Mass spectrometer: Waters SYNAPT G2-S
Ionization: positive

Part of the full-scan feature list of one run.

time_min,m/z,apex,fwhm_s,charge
1.85,356.133,1.6e3,29,-
1.85,415.121,1.5e3,25,-
1.93,237.088,1.9e3,25,-
1.93,154.087,1.8e3,42,-
1.93,264.124,1.7e3,24,-
1.93,250.107,1.6e3,58,-
1.93,294.135,1.6e3,24,-
1.93,179.082,1.4e3,21,-
1.99,417.136,2.0e3,16,-
1.99,383.094,2.0e3,38,-
1.99,139.039,1.8e3,16,-
1.99,181.049,1.6e3,33,-
1.99,413.105,1.5e3,29,-
2.05,453.101,1.9e3,38,-
2.05,119.050,1.9e3,38,-
2.05,326.159,1.5e3,26,-
2.05,292.118,1.4e3,25,-
2.05,412.124,1.3e3,25,-
2.13,369.116,1.9e3,46,-
2.19,105.070,2.0e3,58,-
2.19,205.123,2.0e3,29,-
2.19,320.115,1.8e3,34,-
2.19,251.163,1.6e3,50,-
2.27,438.136,1.9e3,29,-
2.33,167.107,1.9e3,33,-
2.33,470.206,1.9e3,26,-
2.33,453.138,1.4e3,29,-
2.42,353.157,1.3e3,46,-
2.42,131.086,1.1e3,83,-
2.42,128.062,9.4e2,58,-
2.48,411.123,2.0e3,29,-
2.48,107.086,1.7e3,50,-
2.48,233.117,1.7e3,49,-
2.48,145.102,1.6e3,103,-
2.48,121.102,1.6e3,54,-
2.48,307.116,1.6e3,16,-
2.48,253.107,1.5e3,21,-
2.48,159.117,1.2e3,53,-
2.48,221.117,1.1e3,94,-
2.48,237.110,1.0e3,64,-
